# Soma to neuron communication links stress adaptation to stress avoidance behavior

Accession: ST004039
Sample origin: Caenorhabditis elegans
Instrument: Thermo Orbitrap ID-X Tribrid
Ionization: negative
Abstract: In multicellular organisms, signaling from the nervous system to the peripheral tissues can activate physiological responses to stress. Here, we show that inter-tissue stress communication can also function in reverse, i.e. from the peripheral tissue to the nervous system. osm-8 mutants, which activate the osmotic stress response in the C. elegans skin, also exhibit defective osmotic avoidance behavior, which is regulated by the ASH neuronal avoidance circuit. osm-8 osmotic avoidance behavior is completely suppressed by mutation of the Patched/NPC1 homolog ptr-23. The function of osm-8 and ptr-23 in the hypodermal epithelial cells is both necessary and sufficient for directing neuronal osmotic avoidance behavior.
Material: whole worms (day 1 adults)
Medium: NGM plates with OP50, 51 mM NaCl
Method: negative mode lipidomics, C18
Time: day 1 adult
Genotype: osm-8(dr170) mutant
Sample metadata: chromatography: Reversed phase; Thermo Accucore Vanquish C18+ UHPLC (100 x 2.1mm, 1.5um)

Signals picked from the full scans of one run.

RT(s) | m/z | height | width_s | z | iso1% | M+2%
227 | 409.332 | 1.6e5 | 24 | - | - | -
227 | 483.369 | 1.3e5 | 27 | - | - | -
227 | 495.405 | 1.3e5 | 27 | - | - | -
227 | 696.408 | 1.1e5 | 6 | - | - | -
227 | 493.389 | 7.9e4 | 35 | - | - | -
227 | 565.447 | 6.7e4 | 38 | - | - | -
227 | 635.059 | 6.6e4 | 17 | - | - | -
227 | 760.440 | 6.5e4 | 14 | - | - | -
227 | 451.342 | 6.4e4 | 56 | - | - | -
227 | 471.332 | 6.0e4 | 78 | - | - | -
227 | 475.291 | 5.6e4 | 70 | - | - | -
227 | 261.171 | 4.7e4 | 18 | - | - | -
227 | 411.202 | 4.2e4 | 14 | - | - | -
229 | 442.107 | 2.1e5 | 12 | - | - | -
229 | 414.359 | 2.0e5 | 11 | - | - | -
229 | 455.374 | 1.8e5 | 29 | - | - | -
229 | 425.327 | 1.5e5 | 52 | - | - | -
229 | 676.381 | 1.5e5 | 8 | - | - | -
229 | 425.363 | 1.2e5 | 44 | - | - | -
229 | 481.389 | 1.2e5 | 35 | - | - | -
229 | 523.400 | 7.9e4 | 33 | - | - | -
229 | 341.306 | 7.4e4 | 56 | - | - | -
229 | 511.436 | 7.1e4 | 52 | - | - | -
229 | 468.377 | 7.0e4 | 40 | - | - | -
229 | 609.473 | 6.4e4 | 58 | - | - | -
229 | 379.321 | 5.3e4 | 21 | - | - | -
229 | 597.473 | 4.1e4 | 50 | - | - | -
229 | 295.119 | 4.0e4 | 44 | - | - | -
229 | 427.270 | 3.7e4 | 9 | - | - | -
229 | 776.471 | 3.6e4 | 6 | - | - | -
230 | 423.348 | 9.3e4 | 35 | - | - | -
230 | 736.440 | 6.7e4 | 14 | - | - | -
230 | 264.160 | 5.6e4 | 12 | - | - | -
232 | 583.458 | 6.7e4 | 55 | - | - | -
232 | 327.290 | 6.3e4 | 37 | - | - | -
232 | 297.171 | 5.0e4 | 30 | - | - | -
232 | 491.213 | 4.3e4 | 53 | - | - | -
233 | 718.429 | 2.1e5 | 14 | - | - | -
233 | 427.306 | 1.9e5 | 11 | - | - | -
233 | 309.204 | 1.4e5 | 6 | - | - | -
233 | 788.471 | 1.4e5 | 9 | - | - | -
233 | 451.379 | 1.3e5 | 53 | 1 | 40 | -
233 | 590.346 | 1.2e5 | 14 | - | - | -
233 | 341.197 | 1.1e5 | 84 | - | - | -
233 | 592.362 | 7.9e4 | 9 | - | - | -
233 | 555.354 | 5.3e4 | 8 | - | - | -
233 | 515.249 | 4.5e4 | 58 | - | - | -
233 | 884.527 | 3.8e4 | 9 | - | - | -
233 | 708.445 | 3.6e4 | 11 | - | - | -
235 | 520.304 | 1.8e5 | 6 | - | - | -
235 | 443.104 | 1.4e5 | 12 | - | - | -
235 | 683.051 | 1.1e5 | 5 | - | - | -
235 | 478.293 | 9.1e4 | 6 | - | - | -
235 | 527.359 | 8.5e4 | 9 | - | - | -
235 | 958.564 | 5.2e4 | 11 | - | - | -
235 | 517.229 | 4.9e4 | 58 | - | - | -
235 | 800.471 | 4.7e4 | 15 | - | - | -
236 | 439.306 | 1.8e5 | 12 | - | - | -
236 | 367.321 | 1.2e5 | 52 | - | - | -
236 | 634.372 | 1.1e5 | 8 | - | - | -
236 | 511.166 | 8.6e4 | 6 | - | - | -
236 | 439.183 | 8.5e4 | 9 | - | - | -
238 | 483.405 | 7.5e4 | 41 | - | - | -
238 | 674.403 | 6.9e4 | 14 | - | - | -
238 | 632.356 | 5.9e4 | 9 | - | - | -
238 | 842.481 | 5.5e4 | 35 | - | - | -
239 | 463.327 | 2.0e5 | 8 | - | - | -
239 | 313.078 | 1.6e5 | 9 | - | - | -
239 | 395.353 | 1.3e5 | 55 | - | - | -
239 | 481.426 | 9.2e4 | 52 | - | - | -
239 | 553.447 | 8.0e4 | 50 | - | - | -
239 | 297.047 | 7.7e4 | 6 | - | - | -
239 | 469.317 | 7.0e4 | 14 | - | - | -
239 | 649.112 | 6.4e4 | 21 | - | - | -
239 | 351.290 | 4.7e4 | 12 | - | - | -
239 | 898.544 | 4.6e4 | 29 | - | - | -
239 | 429.285 | 3.9e4 | 36 | - | - | -
239 | 732.445 | 3.8e4 | 14 | - | - | -
239 | 734.424 | 3.5e4 | 11 | - | - | -
239 | 315.218 | 3.3e4 | 14 | - | - | -
241 | 506.325 | 1.9e5 | 5 | - | - | -
241 | 522.320 | 1.4e5 | 6 | - | - | -
241 | 491.337 | 1.3e5 | 6 | - | - | -
241 | 719.434 | 8.6e4 | 15 | - | - | -
241 | 583.189 | 7.1e4 | 21 | - | - | -
241 | 387.275 | 5.2e4 | 14 | - | - | -
241 | 440.309 | 4.4e4 | 11 | - | - | -
241 | 814.486 | 4.3e4 | 20 | - | - | -
241 | 577.286 | 4.1e4 | 32 | - | - | -
241 | 373.259 | 3.7e4 | 12 | - | - | -
241 | 772.476 | 3.6e4 | 9 | - | - | -
242 | 561.095 | 1.5e5 | 11 | 1 | 40 | -
242 | 680.413 | 9.3e4 | 15 | - | - | -
242 | 355.321 | 8.4e4 | 55 | - | - | -
242 | 495.173 | 8.4e4 | 6 | - | - | -
242 | 510.424 | 6.4e4 | 36 | - | - | -
242 | 912.559 | 5.8e4 | 17 | - | - | -
242 | 441.213 | 4.4e4 | 49 | - | - | -
242 | 397.259 | 3.6e4 | 11 | - | - | -
244 | 666.398 | 2.2e5 | 8 | 1 | 47 | -
244 | 455.316 | 1.7e5 | 8 | - | - | -
244 | 359.153 | 1.4e5 | 12 | - | - | -
244 | 744.445 | 7.8e4 | 14 | - | - | -
244 | 564.330 | 7.7e4 | 8 | - | - | -
244 | 616.362 | 6.5e4 | 11 | - | - | -
244 | 463.255 | 5.2e4 | 65 | - | - | -
244 | 543.354 | 5.1e4 | 9 | - | - | -
244 | 309.280 | 4.6e4 | 58 | - | - | -
244 | 563.271 | 4.2e4 | 9 | - | - | -
244 | 261.171 | 3.4e4 | 9 | - | - | -
245 | 385.236 | 1.9e5 | 15 | - | - | -
245 | 402.322 | 1.3e5 | 8 | - | - | -
245 | 541.374 | 8.4e4 | 8 | - | - | -
245 | 291.091 | 8.4e4 | 9 | - | - | -
245 | 872.528 | 7.1e4 | 18 | - | - | -
245 | 910.544 | 6.3e4 | 8 | - | - | -
245 | 495.442 | 5.0e4 | 33 | - | - | -
245 | 738.456 | 4.7e4 | 14 | - | - | -
245 | 667.515 | 4.6e4 | 21 | - | - | -
245 | 431.265 | 4.1e4 | 26 | - | - | -
245 | 396.356 | 3.9e4 | 15 | - | - | -
245 | 323.150 | 3.8e4 | 26 | - | - | -
247 | 429.322 | 1.5e5 | 8 | - | - | -
247 | 523.436 | 5.5e4 | 65 | - | - | -
247 | 367.228 | 4.5e4 | 9 | - | - | -
247 | 641.427 | 3.3e4 | 6 | - | - | -
248 | 382.340 | 1.7e5 | 53 | - | - | -
248 | 734.461 | 1.6e5 | 9 | 1 | 40 | -
248 | 752.471 | 1.2e5 | 8 | - | - | -
248 | 758.460 | 8.5e4 | 9 | - | - | -
248 | 569.369 | 8.3e4 | 11 | - | - | -
248 | 578.346 | 7.9e4 | 9 | - | - | -
248 | 457.296 | 7.8e4 | 11 | - | - | -
248 | 559.350 | 6.8e4 | 14 | - | - | -
248 | 874.544 | 6.1e4 | 23 | - | - | -
248 | 390.312 | 6.0e4 | 73 | - | - | -
248 | 314.010 | 4.0e4 | 14 | - | - | -
250 | 569.137 | 1.6e5 | 12 | 1 | 39 | -
250 | 427.233 | 5.7e4 | 56 | - | - | -
250 | 618.377 | 5.4e4 | 14 | - | - | -
250 | 551.270 | 4.1e4 | 43 | - | - | -
250 | 415.270 | 4.0e4 | 35 | - | - | -
250 | 589.360 | 3.6e4 | 24 | - | - | -
251 | 587.147 | 4.7e4 | 21 | - | - | -
251 | 525.452 | 4.1e4 | 29 | - | - | -
251 | 826.487 | 4.0e4 | 32 | - | - | -
253 | 545.369 | 8.7e4 | 14 | - | - | -
253 | 255.224 | 6.3e4 | 26 | - | - | -
253 | 505.229 | 5.2e4 | 30 | - | - | -
253 | 830.517 | 5.1e4 | 43 | - | - | -
253 | 345.119 | 4.4e4 | 40 | - | - | -
253 | 455.265 | 3.7e4 | 14 | - | - | -
253 | 297.098 | 3.3e4 | 12 | - | - | -
254 | 361.236 | 2.1e5 | 8 | - | - | -
254 | 409.368 | 7.4e4 | 55 | - | - | -
254 | 434.211 | 4.2e4 | 11 | - | - | -
254 | 315.218 | 4.1e4 | 33 | - | - | -
256 | 465.198 | 2.1e5 | 6 | - | - | -
256 | 293.070 | 1.8e5 | 8 | - | - | -
256 | 250.145 | 7.7e4 | 24 | - | - | -
256 | 760.476 | 7.3e4 | 12 | - | - | -
256 | 316.148 | 6.1e4 | 41 | - | - | -
256 | 453.234 | 4.8e4 | 35 | - | - | -
256 | 288.117 | 4.6e4 | 53 | - | - | -
256 | 399.311 | 3.9e4 | 15 | - | - | -
256 | 281.103 | 3.7e4 | 9 | - | - | -
256 | 416.237 | 3.3e4 | 11 | - | - | -
257 | 604.362 | 2.1e5 | 8 | - | - | -
257 | 509.421 | 1.4e5 | 47 | - | - | -
257 | 393.213 | 4.4e4 | 59 | - | - | -
257 | 527.358 | 4.1e4 | 14 | - | - | -
257 | 623.489 | 3.6e4 | 17 | - | - | -
257 | 367.176 | 3.2e4 | 14 | - | - | -
259 | 706.429 | 1.4e5 | 9 | 1 | 29 | -
259 | 748.476 | 6.2e4 | 8 | - | - | -
259 | 435.187 | 4.9e4 | 38 | - | - | -
259 | 473.202 | 4.0e4 | 41 | - | - | -
259 | 529.301 | 3.8e4 | 17 | - | - | -
259 | 416.022 | 3.4e4 | 11 | - | - | -
261 | 650.403 | 8.4e4 | 8 | - | - | -
261 | 886.543 | 5.8e4 | 41 | - | - | -
261 | 888.559 | 5.2e4 | 20 | - | - | -
261 | 421.244 | 4.7e4 | 49 | - | - | -
261 | 288.292 | 4.4e4 | 21 | - | - | -
261 | 427.270 | 3.9e4 | 38 | - | - | -
261 | 557.369 | 3.6e4 | 23 | - | - | -
261 | 513.270 | 3.5e4 | 11 | - | - | -
262 | 421.344 | 1.5e5 | 8 | - | - | -
262 | 606.377 | 1.3e5 | 6 | - | - | -
262 | 432.232 | 4.9e4 | 33 | - | - | -
262 | 695.311 | 4.9e4 | 8 | - | - | -
262 | 900.560 | 4.7e4 | 33 | - | - | -
262 | 404.200 | 4.1e4 | 37 | - | - | -
262 | 459.296 | 3.4e4 | 29 | - | - | -
262 | 388.205 | 3.3e4 | 12 | - | - | -
264 | 255.241 | 5.4e4 | 20 | - | - | -
264 | 942.569 | 4.6e4 | 32 | - | - | -
264 | 591.338 | 4.3e4 | 29 | - | - | -
264 | 474.286 | 4.0e4 | 9 | - | - | -
264 | 327.108 | 3.9e4 | 17 | - | - | -
